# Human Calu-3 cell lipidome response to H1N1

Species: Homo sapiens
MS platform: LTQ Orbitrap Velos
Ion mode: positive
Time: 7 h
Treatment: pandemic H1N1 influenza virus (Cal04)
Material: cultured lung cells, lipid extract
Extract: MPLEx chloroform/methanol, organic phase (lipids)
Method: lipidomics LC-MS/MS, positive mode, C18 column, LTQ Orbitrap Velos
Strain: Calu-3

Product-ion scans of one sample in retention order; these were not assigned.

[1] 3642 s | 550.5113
strong (>30%): 184.073 107.049
medium (5-30%): 149.060 108.053 270.243 350.306 150.063 387.873 345.931 199.932

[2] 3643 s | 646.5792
strong (>30%): 628.813 629.657
medium (5-30%): 367.157 627.805 249.044 513.474 600.396 376.279 264.269 617.479

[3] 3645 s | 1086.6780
strong (>30%): 1069.813
medium (5-30%): 1049.391 1068.888 532.439 808.487 924.908 448.126 1025.094 1013.735 987.070

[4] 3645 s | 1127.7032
strong (>30%): 1013.762 957.574 1067.718 1069.870 956.843
medium (5-30%): 1012.610 1011.810 901.582 900.625 956.040

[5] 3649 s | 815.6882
strong (>30%): 184.005
medium (5-30%): 184.977 797.863 756.560 717.628 186.157
weak (<5%): 501.577 505.136 806.623 757.758

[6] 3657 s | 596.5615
strong (>30%): 579.603 585.718 550.608 540.407 344.991 239.122 414.085 359.172 555.142
medium (5-30%): 510.294

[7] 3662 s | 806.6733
strong (>30%): 264.268 184.073 278.284 387.290
medium (5-30%): 492.381 322.347 252.267 420.324 282.276 623.501

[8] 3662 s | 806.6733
strong (>30%): 626.669 644.695
medium (5-30%): 264.231 628.757 278.259 806.683 627.681
weak (<5%): 623.547 614.630 387.374

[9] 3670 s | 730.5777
strong (>30%): 730.580
medium (5-30%): 712.848 713.997 675.280 435.426 685.767 607.729 697.711 606.533 672.990

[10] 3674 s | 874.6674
strong (>30%): 815.639 492.409
medium (5-30%): 814.672 786.621 831.673 518.412 829.191 565.647 733.756 184.090

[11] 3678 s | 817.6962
strong (>30%): 184.013 758.646
medium (5-30%): 185.144 719.611 799.849 579.461 774.607
weak (<5%): 634.723 759.691 637.492

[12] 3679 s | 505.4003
strong (>30%): 487.724 497.213 446.437 253.041 485.056 491.254 445.462 349.392
medium (5-30%): 340.123 351.382

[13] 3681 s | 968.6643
strong (>30%): 950.867 908.698 950.020 932.547 492.525 910.781
medium (5-30%): 822.800 909.528 493.357 659.724

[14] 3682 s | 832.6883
strong (>30%): 773.717 184.129 789.742 649.525 492.535
medium (5-30%): 774.792 802.807 446.527 814.988 578.352

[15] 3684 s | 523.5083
strong (>30%): 211.215 423.458 488.308 323.010 184.101 511.858 345.278 156.004 132.998
medium (5-30%): 207.146

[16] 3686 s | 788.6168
strong (>30%): 184.094 729.607 561.571
medium (5-30%): 664.706 504.413 503.102 756.808 522.555 732.407 770.555

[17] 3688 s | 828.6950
strong (>30%): 184.022 687.587
medium (5-30%): 770.670 810.648 785.350 769.605 686.560 464.381 185.064 546.368

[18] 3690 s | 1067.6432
strong (>30%): 899.455 955.519 843.392
medium (5-30%): 390.035 787.332 1011.584 389.030 391.036
weak (<5%): 743.508 1055.723

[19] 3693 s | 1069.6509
strong (>30%): 957.526 901.465 845.398 844.393 900.460
medium (5-30%): 1013.584 956.517 789.343 788.332 390.036

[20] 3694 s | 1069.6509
strong (>30%): 1013.631
medium (5-30%): 957.575 1012.619
weak (<5%): 1014.293 956.593 1015.036

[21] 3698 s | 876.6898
strong (>30%): 184.035 492.445 693.583 714.806 858.935 735.750
medium (5-30%): 495.607 790.650 816.340 616.642

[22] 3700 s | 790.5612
strong (>30%): 734.391 733.362
medium (5-30%): 294.260 731.614 754.797 448.517 397.244 544.530 497.240 735.978

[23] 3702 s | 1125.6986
strong (>30%): 1107.868 390.340 532.987 836.094
medium (5-30%): 514.450 975.866 549.196 605.764 777.648 1081.958

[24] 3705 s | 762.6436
strong (>30%): 762.652 639.606 184.005
medium (5-30%): 638.857 617.657 294.323 616.708 664.635 744.784 745.729

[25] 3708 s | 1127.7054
strong (>30%): 1109.902 1109.223 1067.814 1091.796 1100.706 1068.714 822.570 575.620 912.095 1064.346

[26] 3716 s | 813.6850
strong (>30%): 184.036
medium (5-30%): 755.608 796.836 185.126 754.772
weak (<5%): 690.755 784.841 727.639 607.639 771.792

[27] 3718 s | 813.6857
strong (>30%): 184.022
medium (5-30%): 795.786 754.665
weak (<5%): 715.578 630.617 606.727 726.668 628.607 207.953 184.980

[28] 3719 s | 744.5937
strong (>30%): 183.961 684.676
medium (5-30%): 685.567 504.357 726.685 714.489 655.533
weak (<5%): 474.379 702.098 559.764

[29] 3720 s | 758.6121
strong (>30%): 635.630 634.698 184.047 741.941 613.596 633.582
medium (5-30%): 433.464 419.229 475.258 461.261

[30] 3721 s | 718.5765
strong (>30%): 183.977 700.725
medium (5-30%): 699.572 675.484 643.714 658.570 580.405 309.352 659.386 716.482

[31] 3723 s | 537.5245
strong (>30%): 281.332 297.332
medium (5-30%): 169.217 141.070 155.200 151.174 514.245 519.700 453.260
weak (<5%): 461.374

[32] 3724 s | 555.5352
strong (>30%): 373.265 499.723 387.197
medium (5-30%): 495.088 270.290 484.396 448.320

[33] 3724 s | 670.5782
strong (>30%): 653.612 385.258 652.687
medium (5-30%): 268.304 293.221 311.305 341.378 561.665
weak (<5%): 651.858 295.340

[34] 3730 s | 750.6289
strong (>30%): 184.058
medium (5-30%): 185.059 653.676 186.068 626.723 627.620
weak (<5%): 732.663 669.367 387.242 390.226

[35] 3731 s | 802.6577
strong (>30%): 183.966
medium (5-30%): 184.978 784.719 186.021 759.682 490.306
weak (<5%): 462.259 661.709 704.761 742.393

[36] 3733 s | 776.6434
strong (>30%): 183.991 184.978
medium (5-30%): 186.040
weak (<5%): 591.484 512.432 392.322 733.659 758.689 511.451

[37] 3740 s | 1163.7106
strong (>30%): 1146.045 1145.240 1155.070 988.562 795.487 1146.996
medium (5-30%): 825.664 979.898 592.228 572.125

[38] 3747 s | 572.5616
strong (>30%): 572.560
medium (5-30%): 555.411 427.283 542.248 433.130 481.668
weak (<5%): 363.096 341.292 350.405 513.412

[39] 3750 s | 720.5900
strong (>30%): 184.011
medium (5-30%): 185.083 703.667
weak (<5%): 166.028 479.703 661.507 597.671 710.286 436.346 437.352

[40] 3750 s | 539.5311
strong (>30%): 283.235 282.251 281.243 226.141 521.440
medium (5-30%): 264.258 265.306 142.118 225.166 99.072

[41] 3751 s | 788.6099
strong (>30%): 184.013 665.001 642.713
medium (5-30%): 770.902 505.320 669.811 729.525 733.694 731.399 732.276

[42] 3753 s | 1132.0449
strong (>30%): 1000.081 1078.479 1031.807 801.696 879.682 740.839 877.687 1072.049 1050.674 871.969

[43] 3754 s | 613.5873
strong (>30%): 265.306
medium (5-30%): 595.712 308.770 313.354 367.456 337.830 521.528 227.269 353.228
weak (<5%): 298.208

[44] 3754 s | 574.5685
strong (>30%): 556.519 555.869 572.562 271.189 538.739 471.526 465.198 340.283 264.256 245.194

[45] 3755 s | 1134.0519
strong (>30%): 1116.019 388.131
medium (5-30%): 1077.777 984.916 856.069 449.247 1074.317 974.765 821.893 734.537

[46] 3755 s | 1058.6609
strong (>30%): 1040.702 999.477
medium (5-30%): 1022.794 668.383 426.070 534.069 1049.692 388.102 390.109 760.251

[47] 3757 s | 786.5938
strong (>30%): 184.013
medium (5-30%): 727.574 645.775 462.248 768.629 393.282
weak (<5%): 726.725 394.199 392.369 474.348

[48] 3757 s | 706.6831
strong (>30%): 184.073
weak (<5%): 580.364 454.220 185.077 124.999 327.077 453.220 264.265

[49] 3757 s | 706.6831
strong (>30%): 580.410 706.677 581.445
medium (5-30%): 579.370 184.100 688.641 647.501 689.815 454.295 671.612

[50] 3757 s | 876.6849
strong (>30%): 184.005
medium (5-30%): 693.699 817.766 492.522 735.838 493.480
weak (<5%): 592.193 816.736 789.521 846.670

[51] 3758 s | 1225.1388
strong (>30%): 1207.041 1208.079 785.798 1062.792 689.915 365.179 973.242 1125.070 669.226 1165.855

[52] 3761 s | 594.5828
strong (>30%): 310.239 575.845
medium (5-30%): 549.436 179.158 399.884 577.357 367.260 382.335 464.514 446.451

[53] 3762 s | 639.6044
strong (>30%): 583.422 311.117 283.310 622.430 621.549 284.339 623.108 556.535 584.284 299.205

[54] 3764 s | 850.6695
strong (>30%): 184.000 791.648
medium (5-30%): 709.697 667.599
weak (<5%): 790.651 832.570 538.502 582.491 584.520 564.499

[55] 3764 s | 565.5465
strong (>30%): 308.287 309.361 307.377 290.350 289.305
medium (5-30%): 163.164 123.030 291.335 240.191 135.143

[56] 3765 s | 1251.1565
strong (>30%): 864.473 877.975 774.685 1221.021 1190.746 1215.130 1123.400 686.355
medium (5-30%): 605.570 1153.800

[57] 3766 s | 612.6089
strong (>30%): 264.208 612.600
medium (5-30%): 366.360
weak (<5%): 357.120 594.679 595.553 358.053 356.153 255.221 355.146

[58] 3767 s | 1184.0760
strong (>30%): 968.156 776.543 1090.316 1123.774 788.914 1097.477 1125.170 1167.012 1001.442 903.479

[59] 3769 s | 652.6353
strong (>30%): 634.657 297.337 311.334
medium (5-30%): 635.593 368.360 636.442 592.491 283.335
weak (<5%): 298.203 453.374

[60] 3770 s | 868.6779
strong (>30%): 868.676 786.545 184.080
medium (5-30%): 770.783 809.635 850.391 781.704 306.047 808.932
weak (<5%): 563.633

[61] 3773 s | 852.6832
strong (>30%): 793.508 184.004 669.633
medium (5-30%): 588.349 833.991 844.637 816.663 754.718 826.252 728.708

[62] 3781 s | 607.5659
strong (>30%): 551.376
medium (5-30%): 589.592 495.253 339.264
weak (<5%): 533.615 343.191 590.464 371.451 571.640 353.430

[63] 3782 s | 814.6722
strong (>30%): 183.990
medium (5-30%): 755.660 796.707 673.663
weak (<5%): 652.697 184.964 716.648 805.442 671.804 550.333

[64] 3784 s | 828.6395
strong (>30%): 687.689 183.942
medium (5-30%): 185.091 810.719 769.599 741.636
weak (<5%): 770.603 688.835 643.674 645.525

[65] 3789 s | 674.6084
strong (>30%): 674.602 615.560 657.590
medium (5-30%): 317.237 658.635 631.317 656.527 453.432 351.240 523.934

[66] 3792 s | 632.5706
strong (>30%): 614.687 341.301 342.411 263.280
medium (5-30%): 264.276 602.758 262.326 265.267 615.612
weak (<5%): 573.530

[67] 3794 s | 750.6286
strong (>30%): 184.103 653.534 627.677
medium (5-30%): 185.039 733.635 186.044 605.605 626.665 390.469 707.502

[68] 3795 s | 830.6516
strong (>30%): 689.717
medium (5-30%): 184.021 688.705 687.784 787.625
weak (<5%): 812.769 645.714 771.670 690.577 492.511

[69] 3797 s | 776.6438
strong (>30%): 184.026
medium (5-30%): 185.004 186.133
weak (<5%): 591.530 652.681 758.757 592.610 733.651 505.548 426.213

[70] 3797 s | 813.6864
strong (>30%): 183.999 754.681
medium (5-30%): 795.818 753.736 715.666 689.681 606.744 726.521
weak (<5%): 207.998 185.089

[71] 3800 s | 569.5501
strong (>30%): 526.479 512.426 552.350 369.326 436.312 443.938 362.237 514.471 343.224 469.780

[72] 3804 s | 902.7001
strong (>30%): 184.018 761.797 843.715 884.792 859.661
medium (5-30%): 492.427 815.400 719.547 884.021 842.381

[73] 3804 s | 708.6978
strong (>30%): 184.073
medium (5-30%): 185.077 495.266 186.077 146.982 328.081 551.330 651.206 667.238 295.279

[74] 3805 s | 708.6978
strong (>30%): 690.542 691.499 582.399 581.457 663.548 667.349
medium (5-30%): 563.615 585.637 184.025 580.491

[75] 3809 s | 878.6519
strong (>30%): 737.698 819.653 183.973
medium (5-30%): 695.657 860.813 835.824
weak (<5%): 818.895 694.650 492.468 780.780

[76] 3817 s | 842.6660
strong (>30%): 184.019 826.074
medium (5-30%): 784.801 825.037 503.050 799.662 714.827 559.086 834.449 720.725

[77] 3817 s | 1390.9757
strong (>30%): 1372.771 1372.020 1305.606 1333.329 822.742 1373.423 1024.921 1366.961 862.826
medium (5-30%): 1346.342

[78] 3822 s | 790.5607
strong (>30%): 184.049 731.532 666.729 772.640 506.487
medium (5-30%): 692.601 747.523 732.688 748.595 589.890

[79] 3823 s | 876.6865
strong (>30%): 735.728 833.714 183.966 817.642
medium (5-30%): 693.640 694.771 734.845 832.594 753.800 526.517

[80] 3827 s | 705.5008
strong (>30%): 579.359 453.219 705.501 327.078 184.073
weak (<5%): 185.077 125.000

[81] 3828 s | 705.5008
strong (>30%): 579.400
medium (5-30%): 453.277
weak (<5%): 580.396 184.026 327.114

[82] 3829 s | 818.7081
strong (>30%): 184.073
medium (5-30%): 185.077 186.078
weak (<5%): 125.000 759.528 635.538 146.982 187.081 104.107

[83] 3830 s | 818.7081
strong (>30%): 759.527 184.007 800.701 818.719
medium (5-30%): 184.993 185.981 633.580
weak (<5%): 720.627 775.596 464.391

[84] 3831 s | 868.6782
strong (>30%): 809.733 184.096 825.607 808.670 766.595 783.803 611.684
medium (5-30%): 492.458 850.900 791.638

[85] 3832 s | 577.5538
strong (>30%): 454.324 265.251 239.140
medium (5-30%): 321.282 237.250 247.237 523.519 135.027 545.866 559.496

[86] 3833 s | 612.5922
strong (>30%): 612.599
medium (5-30%): 594.795 357.063 356.172 355.266
weak (<5%): 283.191 264.287 603.592 596.218 515.546

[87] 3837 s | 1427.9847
strong (>30%): 1410.089 1395.963 1381.328 851.588 984.184 1241.166
medium (5-30%): 1243.489 1143.412 770.713 1405.630

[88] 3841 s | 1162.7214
strong (>30%): 1144.987
medium (5-30%): 639.434 1021.880 839.638 878.609 1102.862 837.790 1077.381 601.661 875.843

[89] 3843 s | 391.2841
strong (>30%): 279.149 148.978
medium (5-30%): 373.447 294.340 261.032 276.791 377.934 146.167 166.901 241.180

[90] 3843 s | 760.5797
strong (>30%): 183.999
weak (<5%): 742.771 619.731 496.443 504.339 184.955

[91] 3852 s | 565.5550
strong (>30%): 309.296 291.307 297.263
medium (5-30%): 169.072 281.344 155.203 197.189 127.123 239.207 548.431

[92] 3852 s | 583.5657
strong (>30%): 565.550
medium (5-30%): 567.480 403.321 566.358 563.447 291.170 315.322 547.853 463.400 524.363

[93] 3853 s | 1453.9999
strong (>30%): 1436.072 1394.148 1396.039 601.577 1365.322 1099.915 1295.804 603.659 877.358 873.679

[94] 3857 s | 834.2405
strong (>30%): 355.069 357.067 149.045 221.084 299.061 356.070 281.051 285.009
medium (5-30%): 225.042 239.095

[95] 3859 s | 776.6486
strong (>30%): 183.975
medium (5-30%): 185.058 652.629 758.677
weak (<5%): 186.075 631.457 716.945 602.613 639.883 166.065

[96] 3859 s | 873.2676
strong (>30%): 184.073
medium (5-30%): 274.968 146.982 690.581 814.598 492.390 599.497 185.076 528.539 838.430

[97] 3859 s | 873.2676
strong (>30%): 813.641 814.663
medium (5-30%): 492.413 599.585 854.882 184.124 687.818 829.757 490.486
weak (<5%): 689.622

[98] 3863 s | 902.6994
strong (>30%): 184.022 843.663
medium (5-30%): 842.739 709.456 592.584 884.928
weak (<5%): 844.538 719.696 464.434 520.476

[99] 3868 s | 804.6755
strong (>30%): 184.013 709.490
medium (5-30%): 185.065 186.010 680.711 663.795
weak (<5%): 786.750 745.632 748.339 787.534

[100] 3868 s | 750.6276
strong (>30%): 184.030 653.568 185.020
medium (5-30%): 750.632 186.063 627.670 733.607 605.670 364.354
weak (<5%): 387.322
